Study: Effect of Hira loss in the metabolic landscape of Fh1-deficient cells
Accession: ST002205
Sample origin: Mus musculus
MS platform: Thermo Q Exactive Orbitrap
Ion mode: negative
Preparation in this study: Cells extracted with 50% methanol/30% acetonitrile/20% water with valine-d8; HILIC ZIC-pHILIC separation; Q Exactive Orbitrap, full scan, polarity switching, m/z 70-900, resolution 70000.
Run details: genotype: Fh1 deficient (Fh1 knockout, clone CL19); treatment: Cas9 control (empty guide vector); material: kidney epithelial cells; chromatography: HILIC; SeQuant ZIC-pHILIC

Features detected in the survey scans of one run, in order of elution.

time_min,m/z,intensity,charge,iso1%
4.64,178.816,1.7e5,-,-
4.64,219.187,9.7e4,-,-
4.64,110.976,9.1e4,-,-
4.68,125.900,1.4e5,-,-
4.68,176.057,9.3e4,-,-
4.68,225.025,7.4e4,-,-
4.70,121.051,4.7e5,-,-
4.72,411.091,1.5e5,-,-
4.72,167.054,1.1e5,-,-
4.72,80.012,7.7e4,-,-
4.76,106.041,1.2e5,-,-
4.76,219.186,8.9e4,-,-
4.78,412.075,9.7e4,-,-
4.79,166.062,9.5e4,-,-
4.81,256.095,1.6e5,-,-
4.83,219.165,9.1e4,-,-
4.85,225.056,1.4e5,-,-
4.85,429.155,1.2e5,-,-
4.85,392.127,9.4e4,-,-
4.87,115.004,5.4e5,-,-
4.87,640.244,8.6e4,-,-
4.87,222.099,7.8e4,-,-
4.89,377.049,8.2e5,1,17
4.89,414.171,7.7e5,1,21
4.89,625.260,1.2e5,1,33
4.89,116.051,1.0e5,-,-
4.89,407.174,8.1e4,-,-
4.93,225.065,2.0e5,-,-
4.93,137.036,2.0e5,-,-
4.93,283.078,1.2e5,-,-
4.93,215.068,8.9e4,-,-
4.93,285.094,8.9e4,-,-
4.99,330.992,2.8e5,-,-
5.01,239.060,2.4e5,-,-
5.01,167.054,8.6e4,-,-
5.01,274.105,7.0e4,-,-
5.05,95.980,1.6e5,-,-
5.07,125.900,1.2e5,-,-
5.09,113.036,5.5e5,-,-
5.11,85.029,3.8e5,-,-
5.15,309.060,8.5e4,-,-
5.17,354.000,1.8e5,-,-
5.19,180.034,3.7e5,-,-
5.19,233.078,1.9e5,-,-
5.19,184.109,9.3e4,-,-
5.19,214.022,7.7e4,-,-
5.19,210.114,7.6e4,-,-
5.20,73.029,4.4e5,-,-
5.20,242.079,7.5e4,-,-
5.30,146.083,2.2e5,-,-
5.32,225.100,9.9e4,-,-
5.32,259.130,7.4e4,-,-
5.34,173.057,1.5e5,-,-
5.36,244.066,7.0e4,-,-
5.38,215.024,3.3e5,-,-
5.40,106.041,1.0e5,-,-
5.40,219.186,8.4e4,-,-
5.42,243.063,7.8e5,-,-
5.48,116.067,1.4e5,-,-
5.48,215.093,1.3e5,-,-
5.48,125.900,1.2e5,-,-
5.48,126.056,7.2e4,-,-
5.50,290.038,3.1e5,-,-
5.50,250.037,1.4e5,-,-
5.50,283.078,1.2e5,-,-
5.50,317.140,9.8e4,-,-
5.50,310.903,6.9e4,-,-
5.52,377.143,3.2e5,-,-
5.52,152.996,2.8e5,-,-
5.52,175.073,1.8e5,-,-
5.52,307.167,1.3e5,-,-
5.54,206.047,2.7e5,-,-
5.54,125.900,1.5e5,-,-
5.54,314.141,8.8e4,-,-
5.56,210.932,7.8e4,-,-
5.58,313.932,2.1e5,-,-
5.58,211.062,2.0e5,-,-
5.58,327.160,1.0e5,-,-
5.58,262.145,9.0e4,-,-
5.59,343.064,5.7e5,-,-
5.59,235.954,4.4e5,-,-
5.59,296.074,1.5e5,-,-
5.59,126.020,1.2e5,-,-
5.61,187.061,3.4e5,-,-
5.61,208.935,2.0e5,-,-
5.61,116.068,1.8e5,-,-
5.61,141.092,1.4e5,-,-
5.61,275.093,1.3e5,-,-
5.61,382.208,1.3e5,-,-
5.61,117.069,9.4e4,-,-
5.61,252.136,7.1e4,-,-
5.63,253.087,5.4e5,-,-
5.63,206.067,3.1e5,-,-
5.63,342.135,1.9e5,-,-
5.63,261.114,1.1e5,-,-
5.63,143.046,8.9e4,-,-
5.65,123.116,2.9e5,-,-
5.65,298.088,2.0e5,-,-
5.65,174.955,1.8e5,-,-
5.65,166.062,9.8e4,-,-
5.65,233.925,7.0e4,-,-
5.67,154.948,3.7e5,-,-
5.67,232.925,3.4e5,-,-
5.67,80.965,3.2e5,-,-
5.67,144.030,1.7e5,-,-
5.67,445.203,7.0e4,-,-
5.69,170.102,1.7e5,-,-
5.69,125.900,1.3e5,-,-
5.69,292.017,9.8e4,-,-
5.69,79.956,9.3e4,-,-
5.71,171.078,1.8e5,-,-
5.71,83.025,1.7e5,-,-
5.71,167.054,1.0e5,-,-
5.71,344.065,8.3e4,-,-
5.73,173.958,2.3e5,1,17
5.73,111.009,8.7e4,-,-
5.75,242.081,1.3e5,-,-
5.75,107.934,8.8e4,-,-
5.79,355.099,1.4e5,-,-
5.79,125.900,1.2e5,-,-
5.79,139.023,7.3e4,-,-
5.83,412.075,8.0e4,-,-
5.85,103.999,6.9e5,-,-
5.89,125.901,9.2e4,-,-
5.91,164.036,1.7e5,-,-
5.91,216.100,1.5e5,-,-
5.93,311.116,3.2e5,-,-
5.93,105.019,1.7e5,-,-
5.93,280.104,7.5e4,-,-
5.94,333.013,2.8e5,1,16
5.94,255.035,1.9e5,-,-
5.94,203.057,1.2e5,-,-
5.94,214.057,9.7e4,-,-
5.94,362.150,7.5e4,-,-
5.96,80.917,6.8e5,-,-
5.96,118.051,2.7e5,-,-
5.96,321.167,1.8e5,-,-
5.96,187.038,8.1e4,-,-
5.96,310.120,7.2e4,-,-
5.96,149.046,7.2e4,-,-
5.96,389.194,7.1e4,-,-
5.98,78.919,7.4e5,-,-
5.98,240.144,1.3e5,-,-
5.98,266.125,1.0e5,-,-
5.98,137.987,8.0e4,-,-
5.98,332.017,7.6e4,-,-
6.00,129.092,9.9e5,-,-
6.04,232.986,5.1e5,-,-
6.06,230.988,4.7e5,-,-
6.10,288.022,1.1e5,-,-
6.10,125.097,1.1e5,-,-
6.10,421.170,7.9e4,-,-
6.10,325.145,7.2e4,-,-
6.12,142.917,7.5e5,-,-
6.12,116.080,1.8e5,-,-
6.14,167.852,4.0e5,-,-
6.14,270.739,2.2e5,-,-
6.16,266.741,5.6e5,-,-
6.16,219.187,9.8e4,-,-
6.20,222.765,3.9e5,-,-
6.20,302.683,2.5e5,-,-
6.20,256.880,1.5e5,-,-
6.20,462.134,8.1e4,-,-
6.22,330.862,5.5e5,1,14
6.22,463.128,2.8e5,1,24
6.22,306.679,2.5e5,-,-
6.22,308.677,1.2e5,-,-
6.22,375.101,7.8e4,-,-
6.22,373.103,7.2e4,-,-
6.22,237.092,7.0e4,-,-
6.24,304.681,3.1e5,-,-
6.24,301.684,1.9e5,-,-
6.24,305.680,1.4e5,-,-
6.26,140.920,8.6e5,-,-
6.26,142.917,8.6e5,-,-
6.26,169.850,5.8e5,-,-
6.26,461.131,2.9e5,-,-
6.26,255.882,2.3e5,-,-
6.26,253.884,2.3e5,-,-
6.26,303.682,2.3e5,-,-
6.26,292.005,1.8e5,-,-
6.26,171.848,1.8e5,-,-
6.26,220.767,1.7e5,-,-
6.28,264.743,2.5e5,-,-
6.28,290.008,1.8e5,-,-
6.28,167.054,9.3e4,-,-
6.28,226.761,9.0e4,-,-
6.28,300.685,7.9e4,-,-
6.32,268.740,6.0e5,-,-
6.32,224.763,3.1e5,-,-
6.33,219.167,8.0e4,-,-
6.35,123.057,1.4e5,-,-
6.35,106.041,1.0e5,-,-
6.37,167.054,9.4e4,-,-
6.37,284.268,7.3e4,-,-
6.39,93.001,8.6e4,-,-
6.41,260.731,9.2e4,-,-
6.43,212.024,8.9e5,1,7
6.43,205.083,1.2e5,-,-
6.43,258.733,1.1e5,-,-
6.43,145.062,9.4e4,-,-
6.45,132.067,1.3e5,-,-
6.45,167.054,1.0e5,-,-
6.45,180.813,9.4e4,-,-
6.45,168.059,8.9e4,-,-
6.47,123.902,4.8e5,-,-
6.47,178.816,2.1e5,-,-
6.47,125.900,1.5e5,-,-
6.47,176.818,1.2e5,-,-
6.47,127.897,7.6e4,-,-
6.49,220.793,1.5e5,-,-
6.49,214.784,1.2e5,-,-
6.49,216.781,1.1e5,-,-
6.53,222.791,2.2e5,-,-
6.53,213.784,8.3e4,-,-
6.55,224.791,1.7e5,-,-
6.57,174.829,1.0e5,-,-
6.57,219.187,8.5e4,-,-
6.59,195.811,7.3e4,-,-
6.61,170.834,4.7e5,-,-
6.61,224.013,1.3e5,-,-
6.63,167.837,9.1e5,-,-
6.63,171.832,6.0e5,-,-
6.63,168.837,2.9e5,-,-
6.63,178.844,2.7e5,-,-
6.63,172.830,2.5e5,-,-
6.63,180.841,2.4e5,-,-
6.65,197.808,1.3e5,-,-
6.65,199.098,1.2e5,-,-
6.65,127.040,9.5e4,-,-
6.65,279.099,7.5e4,-,-
6.67,258.983,6.3e5,-,-
6.67,260.981,6.0e5,-,-
6.67,176.844,3.5e5,-,-
6.67,147.030,2.7e5,-,-
6.67,78.919,2.6e5,-,-
6.67,127.026,1.2e5,-,-
6.67,317.125,8.0e4,-,-
6.67,255.088,7.6e4,-,-
6.69,154.037,8.8e5,-,-
6.69,215.057,4.3e5,-,-
6.69,173.829,1.5e5,-,-
6.69,201.041,1.1e5,-,-
6.69,245.067,1.1e5,-,-
6.69,575.060,7.1e4,-,-
6.70,136.863,4.3e5,-,-
6.70,229.072,3.2e5,-,-
6.70,243.088,3.1e5,-,-
6.70,282.099,1.9e5,-,-
6.70,194.119,1.4e5,-,-
6.70,284.031,7.7e4,-,-
6.70,314.906,7.6e4,-,-
6.70,189.077,7.3e4,-,-
6.72,256.060,2.3e5,-,-
6.72,138.860,8.6e4,-,-
6.74,113.025,3.7e5,-,-
6.74,310.130,2.9e5,1,25
6.74,457.146,2.8e5,-,-
6.74,71.014,2.2e5,-,-
6.74,178.840,1.9e5,-,-
6.74,216.088,1.6e5,-,-
6.74,327.109,1.3e5,-,-
6.74,258.057,9.0e4,-,-
6.74,132.955,8.0e4,-,-
6.74,285.099,7.8e4,-,-
6.76,134.865,8.9e5,-,-
6.76,73.029,4.1e5,-,-
6.76,125.025,1.3e5,-,-
6.76,242.052,1.1e5,-,-
6.76,503.208,7.4e4,-,-
6.78,311.114,2.7e5,-,-
6.78,322.083,1.4e5,-,-
6.78,261.056,1.2e5,-,-
6.78,152.072,1.0e5,-,-
6.78,668.234,9.2e4,-,-
6.78,319.071,8.2e4,-,-
6.78,355.141,8.2e4,-,-
6.78,445.084,8.1e4,-,-
6.78,191.057,7.7e4,-,-
6.78,299.114,7.5e4,-,-
6.80,168.078,1.1e5,-,-
6.80,214.998,7.5e4,-,-
6.82,101.024,4.3e5,-,-
6.82,215.019,2.4e5,-,-
6.82,217.022,1.6e5,-,-
6.82,130.957,1.4e5,-,-
6.82,215.050,1.3e5,-,-
6.82,251.149,7.8e4,-,-
6.82,132.900,6.9e4,-,-
6.84,113.025,5.2e5,-,-
6.84,152.872,2.9e5,-,-
6.84,404.189,9.3e4,-,-
6.84,307.085,8.6e4,-,-
6.84,397.117,7.2e4,-,-
6.86,217.036,7.9e5,-,-
6.86,215.042,5.1e5,-,-
6.86,323.080,5.0e5,-,-
6.86,470.084,2.3e5,-,-
6.86,293.011,2.2e5,-,-
6.86,259.083,1.6e5,-,-
6.86,422.160,1.5e5,-,-
6.86,217.041,1.3e5,-,-
6.86,215.117,1.1e5,-,-
6.86,91.778,1.0e5,-,-
6.86,203.023,8.9e4,-,-
6.88,215.047,2.5e5,-,-
6.88,459.143,1.3e5,-,-
6.88,548.061,1.1e5,-,-
6.88,215.114,1.1e5,-,-
6.88,295.008,8.3e4,-,-
6.90,549.058,2.3e5,-,-
6.90,284.034,2.2e5,-,-
6.90,149.046,1.5e5,-,-
6.90,326.125,8.7e4,-,-
6.92,296.115,1.9e5,-,-
6.92,507.057,1.1e5,-,-
6.92,329.125,1.0e5,-,-
6.92,187.042,1.0e5,-,-
6.92,167.054,7.8e4,-,-
6.92,403.083,7.4e4,-,-
6.94,360.012,7.9e5,-,-
6.94,471.080,5.0e5,1,17
6.94,438.985,3.4e5,-,-
6.94,354.033,2.9e5,-,-
6.94,217.019,2.1e5,-,-
6.94,246.110,2.1e5,-,-
6.94,363.004,1.7e5,-,-
6.94,242.104,1.5e5,-,-
6.94,204.056,1.2e5,-,-
6.94,175.061,1.1e5,-,-
6.94,279.099,9.6e4,-,-
6.94,322.006,8.1e4,-,-
6.96,205.053,4.7e5,-,-
6.96,285.035,1.3e5,-,-
6.96,437.989,1.2e5,-,-
6.96,294.180,1.1e5,-,-
6.96,440.166,1.1e5,-,-
6.96,190.016,1.0e5,-,-
6.97,360.131,2.3e5,-,-
6.97,244.120,1.4e5,-,-
6.97,308.058,1.3e5,-,-
6.97,247.041,1.3e5,-,-
6.97,215.016,1.3e5,-,-
6.97,279.040,9.9e4,-,-
6.97,271.083,8.3e4,-,-
6.97,351.146,7.5e4,-,-
6.99,162.041,5.3e5,-,-
6.99,245.044,4.4e5,-,-
6.99,362.008,3.8e5,-,-
6.99,329.153,3.2e5,-,-
7.01,391.155,3.1e5,1,24
7.01,331.150,1.2e5,-,-
7.01,252.066,1.2e5,-,-
7.01,396.985,1.0e5,-,-
7.03,318.011,7.0e5,-,-
7.03,240.023,1.5e5,-,-
7.03,464.982,1.1e5,-,-
7.03,427.132,7.8e4,-,-
7.03,145.015,7.2e4,-,-
7.03,290.089,7.0e4,-,-
7.05,196.075,5.2e5,-,-
7.05,238.026,4.3e5,-,-
7.05,273.102,1.7e5,-,-
7.05,270.899,1.2e5,-,-
7.05,163.040,1.2e5,-,-
7.05,145.062,9.9e4,-,-
7.05,243.027,9.0e4,-,-
7.05,387.004,8.8e4,-,-
7.05,259.130,8.4e4,-,-
7.05,361.142,7.9e4,-,-
7.05,275.099,7.1e4,-,-
7.07,306.077,4.7e5,-,-
7.07,218.041,4.0e5,-,-
7.07,449.114,3.9e5,1,18
7.07,146.083,3.8e5,-,-
7.07,212.929,3.3e5,-,-
7.07,383.123,2.3e5,-,-
7.07,241.030,2.2e5,-,-
7.07,250.051,2.1e5,-,-
7.07,328.169,1.6e5,-,-
7.07,135.895,1.3e5,-,-
7.07,201.089,1.2e5,-,-
7.07,175.073,1.1e5,-,-
7.07,238.008,9.7e4,-,-
7.07,316.141,9.5e4,-,-
7.07,344.151,8.9e4,-,-
7.07,364.133,8.7e4,-,-
7.07,422.981,8.2e4,-,-
7.07,211.040,8.1e4,-,-
7.07,202.084,7.9e4,-,-
7.07,265.020,7.0e4,-,-
7.09,205.075,5.0e5,-,-
7.09,287.912,4.4e5,-,-
7.09,226.109,3.3e5,-,-
7.09,249.058,3.1e5,-,-
7.09,268.902,2.6e5,-,-
7.09,198.072,2.3e5,-,-
7.09,188.093,2.2e5,-,-
7.09,419.012,2.1e5,-,-
7.09,154.948,1.7e5,-,-
